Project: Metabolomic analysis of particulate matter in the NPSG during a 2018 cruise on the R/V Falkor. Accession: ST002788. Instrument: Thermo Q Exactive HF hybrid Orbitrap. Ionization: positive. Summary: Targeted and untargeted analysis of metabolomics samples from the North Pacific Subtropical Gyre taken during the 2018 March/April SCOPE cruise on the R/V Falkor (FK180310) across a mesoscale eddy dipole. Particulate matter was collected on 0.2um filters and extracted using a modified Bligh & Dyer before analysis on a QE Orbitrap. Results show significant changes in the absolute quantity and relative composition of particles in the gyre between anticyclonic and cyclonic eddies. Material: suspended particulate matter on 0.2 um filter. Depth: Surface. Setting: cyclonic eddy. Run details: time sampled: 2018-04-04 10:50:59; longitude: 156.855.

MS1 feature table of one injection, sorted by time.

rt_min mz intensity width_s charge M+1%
19.44 124.004 1.3e5 26 - -
19.44 80.980 6.7e4 17 - -
19.44 130.967 4.9e4 348 - -
19.44 158.165 4.8e4 47 - -
19.46 163.133 3.7e4 7 - -
19.46 142.939 3.3e4 7 - -
19.47 203.956 2.0e5 25 - -
19.47 123.007 1.2e5 29 - -
19.47 864.784 4.8e4 7 - -
19.47 105.954 3.8e4 315 - -
19.47 290.269 3.3e4 92 - -
19.47 128.107 3.2e4 5 - -
19.49 123.965 4.9e4 87 - -
19.49 177.055 4.5e4 235 - -
19.49 204.913 4.1e4 11 - -
19.49 139.087 3.8e4 54 - -
19.49 152.082 3.5e4 100 - -
19.49 232.119 3.3e4 8 - -
19.50 136.950 3.0e5 40 - -
19.50 163.033 1.2e5 24 - -
19.50 352.876 7.6e4 12 - -
19.50 129.062 6.5e4 5 - -
19.50 93.022 4.4e4 158 - -
19.50 228.232 3.4e4 101 - -
19.50 301.126 3.1e4 12 - -
19.52 60.056 1.1e5 42 - -
19.52 89.060 6.6e4 217 - -
19.52 112.087 3.7e4 58 - -
19.52 222.149 3.1e4 8 - -
19.54 161.999 8.9e4 23 - -
19.55 228.934 2.4e5 46 - -
19.55 466.843 7.9e4 7 - -
19.55 239.089 5.1e4 13 - -
19.55 97.040 4.8e4 360 - -
19.55 73.533 3.7e4 6 - -
19.57 80.948 1.3e5 19 - -
19.57 341.157 7.7e4 19 - -
19.57 316.188 6.0e4 7 - -
19.57 165.012 4.5e4 14 - -
19.57 334.944 4.0e4 6 - -
19.57 311.185 3.4e4 10 - -
19.58 129.333 1.2e5 9 - -
19.58 226.905 1.1e5 29 - -
19.58 295.152 6.2e4 8 - -
19.58 212.033 5.7e4 12 - -
19.59 313.996 9.2e4 33 - -
19.59 230.917 6.5e4 14 - -
19.59 313.163 5.3e4 20 - -
19.59 183.063 4.3e4 11 - -
19.59 367.173 3.6e4 11 - -
19.61 141.001 6.0e4 120 - -
19.63 142.967 6.0e4 8 - -
19.63 385.183 4.7e4 14 - -
19.64 327.179 4.8e4 22 - -
19.66 73.065 2.3e5 304 - -
19.66 242.914 1.7e5 34 - -
19.66 116.071 1.2e5 393 - -
19.66 327.141 8.7e4 13 - -
19.66 172.133 5.4e4 7 - -
19.66 251.126 5.2e4 17 - -
19.67 294.906 2.5e5 31 - -
19.67 227.937 2.1e5 33 - -
19.67 252.916 1.7e5 27 - -
19.67 271.115 1.2e5 45 - -
19.67 211.094 1.1e5 23 - -
19.67 369.189 8.3e4 15 - -
19.69 285.131 6.4e4 23 - -
19.70 594.833 7.6e4 14 - -
19.72 188.942 2.9e5 41 - -
19.72 124.087 2.2e5 40 - -
19.72 334.865 2.0e5 38 - -
19.72 129.061 1.4e5 16 - -
19.72 311.146 1.0e5 35 - -
19.72 316.189 6.6e4 8 - -
19.72 90.092 6.2e4 117 - -
19.73 293.910 2.4e5 35 - -
19.75 414.850 2.9e5 38 - -
19.75 372.894 8.7e4 21 - -
19.75 128.817 8.3e4 11 - -
19.75 454.843 8.2e4 17 - -
19.76 292.876 3.0e5 46 - -
19.76 267.121 1.1e5 25 - -
19.76 709.784 9.3e4 5 - -
19.76 101.071 8.6e4 27 - -
19.76 266.929 8.1e4 19 - -
19.78 294.952 2.6e5 21 - -
19.78 248.149 8.4e4 5 - -
19.78 209.942 7.5e4 11 - -
19.79 885.797 1.2e5 10 - -
19.79 510.852 1.1e5 10 - -
19.79 269.136 1.1e5 30 - -
19.79 64.987 1.1e5 18 - -
19.79 60.064 8.6e4 15 - -
19.79 442.863 7.7e4 8 - -
19.81 531.817 1.4e5 15 - -
19.81 195.138 7.4e4 6 - -
19.81 648.820 6.7e4 6 - -
19.81 186.912 6.6e4 5 - -
19.82 129.031 2.7e5 22 - -
19.82 234.077 1.6e5 38 - -
19.82 160.965 9.1e4 27 - -
19.84 128.876 2.3e5 12 - -
19.84 128.845 1.7e5 24 - -
19.84 398.841 1.7e5 23 - -
19.84 149.117 1.7e5 187 - -
19.84 706.841 1.2e5 5 - -
19.84 571.810 1.2e5 11 - -
19.84 532.813 8.2e4 7 - -
19.85 111.081 2.9e5 21 - -
19.85 360.878 2.0e5 26 - -
19.85 440.829 1.9e5 22 - -
19.85 113.071 1.1e5 37 - -
19.85 237.110 8.8e4 9 - -
19.87 214.940 9.9e4 18 - -
19.88 332.901 2.6e5 50 - -
19.88 740.784 1.5e5 4 - -
19.88 504.837 1.1e5 22 - -
19.88 84.056 1.1e5 99 - -
19.88 443.905 1.0e5 21 - -
19.88 506.875 9.2e4 10 - -
19.90 102.034 1.9e5 241 - -
19.90 870.702 1.5e5 6 - -
19.90 454.843 1.1e5 10 - -
19.90 537.875 1.1e5 26 - -
19.91 227.291 1.6e5 20 - -
19.91 676.775 1.5e5 22 - -
19.91 391.284 1.0e5 6 - -
19.91 119.090 7.7e4 10 - -
19.93 329.157 1.2e5 36 - -
19.93 228.196 7.4e4 7 - -
19.94 812.804 1.4e5 12 - -
19.94 216.086 1.3e5 34 - -
19.94 664.850 1.1e5 11 - -
19.94 360.922 1.0e5 7 - -
19.94 762.765 1.0e5 10 - -
19.94 400.870 9.4e4 32 - -
19.94 438.863 9.4e4 8 - -
19.94 292.919 7.7e4 10 - -
19.94 89.060 6.6e4 15 - -
19.96 253.932 1.2e5 17 - -
19.96 101.060 1.0e5 8 - -
19.96 84.912 8.6e4 24 - -
19.96 116.107 7.5e4 7 - -
19.97 215.093 2.0e5 423 - -
19.97 480.822 1.9e5 26 - -
19.97 128.878 1.4e5 16 - -
19.97 780.837 1.2e5 19 - -
19.97 624.331 1.2e5 9 - -
19.97 211.094 1.1e5 5 - -
19.99 678.780 2.1e5 23 - -
19.99 317.917 1.4e5 9 - -
19.99 835.758 1.2e5 7 - -
19.99 572.822 9.6e4 7 - -
20.00 84.964 1.1e5 27 - -
20.00 116.071 8.9e4 16 - -
20.02 231.116 2.1e5 21 - -
20.02 781.305 2.1e5 5 - -
20.02 129.062 2.1e5 17 - -
20.02 666.322 1.7e5 15 - -
20.02 866.761 1.6e5 18 - -
20.02 294.874 1.3e5 30 - -
20.02 854.796 1.2e5 6 - -
20.02 103.956 1.0e5 117 - -
20.02 604.321 1.0e5 12 - -
20.02 64.986 8.6e4 4 - -
20.05 137.096 1.7e5 6 - -
20.05 773.758 1.2e5 11 - -
20.05 586.786 1.2e5 39 - -
20.06 832.315 1.3e5 10 - -
20.06 514.834 9.1e4 21 - -
20.07 790.323 1.4e5 21 - -
20.07 94.546 1.4e5 12 - -
20.07 233.991 1.1e5 24 - -
20.07 235.850 1.1e5 13 - -
20.07 129.089 9.7e4 13 - -
20.07 386.887 9.3e4 7 - -
20.07 792.295 8.3e4 6 - -
20.09 254.932 1.4e5 31 - -
20.09 142.967 1.4e5 17 - -
20.09 252.916 1.3e5 5 - -
20.09 112.076 1.2e5 17 - -
20.09 98.072 1.1e5 40 - -
20.09 269.136 9.5e4 8 - -
20.11 697.822 1.7e5 13 - -
20.11 275.940 1.6e5 39 - -
20.11 128.817 1.6e5 26 - -
20.11 638.798 1.4e5 7 - -
20.11 210.943 7.7e4 8 - -
20.12 129.062 2.0e5 11 - -
20.12 158.027 1.2e5 186 - -
20.12 805.760 9.8e4 4 - -
20.13 797.809 1.9e5 9 - -
20.13 236.072 1.3e5 21 - -
20.13 316.907 1.1e5 10 - -
20.15 106.972 3.0e5 6 - -
20.15 458.875 1.7e5 49 - -
20.15 783.778 1.2e5 29 - -
20.15 209.942 1.0e5 14 - -
20.16 625.792 2.9e5 9 - -
20.16 124.076 1.2e5 12 - -
20.16 282.279 1.2e5 21 - -
20.18 633.786 1.2e5 4 - -
20.19 160.901 1.8e5 42 - -
20.19 357.859 1.2e5 13 - -
20.19 372.831 1.1e5 10 - -
20.21 110.072 1.4e5 29 - -
20.21 556.852 1.0e5 8 - -
20.22 227.289 1.9e5 28 - -
20.24 253.932 1.3e5 16 - -
20.24 706.842 1.3e5 12 - -
20.24 316.907 9.0e4 5 - -
20.25 600.816 1.9e5 12 - -
20.25 358.854 1.9e5 65 - -
20.25 664.850 1.5e5 28 - -
20.25 613.780 1.4e5 23 - -
20.25 708.313 1.3e5 22 - -
20.25 569.817 1.2e5 8 - -
20.25 360.923 1.2e5 10 - -
20.25 139.095 1.1e5 8 - -
20.25 276.091 8.6e4 6 - -
20.27 872.772 1.9e5 16 - -
20.27 591.859 1.8e5 20 - -
20.27 842.713 1.2e5 7 - -
20.27 778.794 1.1e5 5 - -
20.27 235.850 1.0e5 6 - -
20.27 101.071 7.6e4 9 - -
20.28 866.762 1.6e5 4 - -
20.28 675.781 1.6e5 8 - -
20.28 616.816 1.2e5 10 - -
20.30 567.843 2.3e5 19 - -
20.30 660.780 1.5e5 10 - -
20.30 820.730 1.4e5 20 - -
20.30 792.295 1.3e5 9 - -
20.31 838.768 2.1e5 21 - -
20.31 578.834 2.1e5 36 - -
20.31 94.930 1.9e5 43 - -
20.31 560.358 1.8e5 21 - -
20.31 475.874 1.7e5 6 - -
20.31 317.917 1.7e5 22 - -
20.31 306.858 1.2e5 26 - -
20.31 725.319 1.2e5 7 2 101
20.31 778.300 1.1e5 7 - -
20.33 721.778 1.9e5 24 - -
20.33 642.808 1.8e5 46 - -
20.33 706.779 1.3e5 8 - -
20.33 776.767 1.3e5 13 - -
20.33 60.056 9.5e4 23 - -
20.34 765.743 1.0e5 6 - -
20.36 547.833 1.7e5 42 - -
20.36 532.834 1.3e5 13 - -
20.36 85.077 1.2e5 8 - -
20.36 75.056 8.4e4 12 - -
20.37 145.931 1.5e5 33 - -
20.37 86.061 1.1e5 6 - -
20.39 750.304 2.2e5 17 - -
20.39 664.790 1.8e5 44 - -
20.39 700.767 1.8e5 14 - -
20.39 572.806 1.6e5 22 - -
20.39 633.787 1.5e5 12 - -
20.39 95.044 1.3e5 34 - -
20.39 558.827 1.3e5 10 - -
20.40 129.062 2.1e5 6 - -
20.40 374.892 1.7e5 59 - -
20.40 82.538 1.7e5 22 - -
20.40 700.799 1.2e5 6 - -
20.40 357.860 1.2e5 10 - -
20.40 266.866 1.1e5 20 - -
20.40 168.066 8.8e4 4 - -
20.42 865.287 2.1e5 35 - -
20.42 839.799 1.9e5 20 - -
20.42 537.875 1.7e5 15 - -
20.43 625.791 3.0e5 12 - -
20.43 186.918 1.7e5 36 - -
20.43 758.730 1.6e5 26 - -
20.43 798.749 1.3e5 36 - -
20.43 95.086 1.2e5 15 - -
20.43 211.094 1.0e5 17 - -
20.43 216.086 8.4e4 10 - -
20.45 671.835 2.8e5 42 - -
20.45 504.837 1.8e5 47 - -
20.45 719.304 1.5e5 8 - -
20.45 505.843 1.1e5 6 - -
20.46 736.809 2.0e5 24 - -
20.46 251.895 1.5e5 31 - -
20.46 731.763 1.4e5 12 - -
20.46 820.290 1.3e5 7 - -
20.46 527.826 1.3e5 5 - -
20.48 227.286 1.9e5 24 - -
20.48 334.865 1.3e5 17 - -
20.49 60.045 2.8e5 124 - -
20.49 629.843 2.7e5 13 - -
20.49 611.807 2.0e5 35 - -
20.49 602.790 1.5e5 4 - -
20.49 706.781 1.4e5 10 - -
20.49 214.940 9.7e4 9 - -
20.50 845.277 1.4e5 8 - -
20.50 359.882 1.2e5 11 - -
20.50 668.295 1.0e5 12 - -
20.52 332.869 1.4e5 9 - -
20.52 666.823 1.3e5 24 - -
20.52 805.760 1.3e5 11 - -
20.52 130.134 1.3e5 18 - -
20.53 74.061 1.9e5 441 - -
20.53 136.950 1.8e5 13 - -
20.53 874.304 1.4e5 6 - -
20.53 504.810 9.1e4 7 - -
20.55 715.799 2.8e5 33 - -
20.55 708.814 1.8e5 7 - -
20.55 820.732 1.7e5 9 - -
20.55 360.923 1.3e5 10 - -
20.55 171.113 1.1e5 11 - -
20.55 98.072 1.1e5 17 - -
20.55 61.975 8.5e4 10 - -
20.56 714.768 2.8e5 33 - -
20.56 794.804 2.3e5 61 - -
20.56 647.783 1.5e5 10 - -
20.56 506.874 1.5e5 12 - -
20.56 111.040 1.0e5 7 - -
20.58 673.807 2.7e5 26 - -
20.58 657.803 1.4e5 6 - -
20.58 736.309 1.3e5 7 - -
20.59 436.841 3.1e5 51 - -
20.59 624.831 2.2e5 8 - -
20.59 776.767 1.5e5 11 - -
20.59 516.834 1.3e5 5 - -
20.61 780.713 1.6e5 22 - -
20.61 604.321 1.4e5 5 - -
20.61 881.791 1.4e5 7 - -
20.61 767.809 1.2e5 14 - -
20.61 832.754 1.2e5 10 - -
20.61 447.348 1.1e5 12 - -
20.61 97.077 9.6e4 7 - -
20.62 717.772 1.7e5 11 - -
20.62 194.118 1.2e5 7 - -
20.64 292.883 2.8e5 35 - -
20.64 895.785 2.4e5 43 - -
20.64 514.834 1.6e5 51 - -
20.65 865.787 1.8e5 13 - -
20.65 95.044 1.5e5 5 - -
20.65 254.932 1.5e5 8 - -
20.65 105.988 1.3e5 11 - -
20.65 505.843 1.1e5 11 - -
20.67 94.546 1.4e5 15 - -
20.67 572.809 1.3e5 8 - -
20.68 657.304 2.0e5 5 - -
20.68 779.772 1.9e5 12 - -
20.68 357.859 1.5e5 19 - -
20.68 731.763 1.5e5 6 - -
20.68 750.804 1.3e5 7 - -
20.68 95.086 1.3e5 9 - -
20.71 413.874 1.2e5 4 - -
20.74 633.786 1.3e5 6 - -
20.75 248.931 2.2e5 69 - -
20.75 705.309 1.3e5 10 - -
20.77 591.859 1.9e5 14 - -
20.77 737.781 1.6e5 5 - -
20.77 80.954 1.4e5 49 - -
20.78 784.744 2.8e5 8 - -
20.78 569.816 1.8e5 11 - -
20.78 61.975 1.3e5 10 - -
20.78 251.895 1.1e5 6 - -
20.80 237.110 1.3e5 11 - -
20.80 235.850 1.0e5 7 - -
20.80 210.943 9.4e4 9 - -
20.81 883.763 1.8e5 18 - -
20.81 805.760 1.7e5 22 - -
20.81 582.840 1.6e5 16 - -
20.81 562.331 1.6e5 14 - -
20.81 700.799 1.6e5 22 - -
20.81 443.904 1.5e5 32 - -
20.81 809.300 1.5e5 12 - -
20.81 82.538 1.4e5 4 - -
20.81 111.081 1.1e5 11 - -
20.83 696.853 2.9e5 34 - -
20.83 697.823 2.8e5 19 - -
20.83 803.286 2.3e5 17 - -
20.83 602.789 2.1e5 7 - -
20.83 865.787 2.1e5 11 - -
20.83 129.031 1.7e5 17 - -
20.83 638.798 1.6e5 18 - -
20.84 613.780 2.2e5 12 - -
20.84 695.789 1.6e5 6 - -
20.84 622.860 1.4e5 19 - -
20.84 447.348 1.2e5 9 - -
20.86 130.134 1.3e5 8 - -
20.87 359.922 2.8e5 31 - -
20.87 844.729 1.4e5 11 - -
20.87 659.277 1.2e5 11 - -
20.90 560.358 1.9e5 30 - -
20.90 316.907 1.3e5 10 - -
20.92 863.816 1.5e5 31 - -
20.93 571.349 2.2e5 43 - -
20.93 547.833 2.1e5 9 - -
20.93 834.787 1.9e5 9 - -
20.93 149.117 1.8e5 10 - -
20.93 737.781 1.5e5 7 - -
20.95 802.316 1.3e5 7 - -
20.96 549.367 1.9e5 10 - -
20.96 879.722 1.4e5 4 - -
20.98 642.808 2.7e5 12 - -
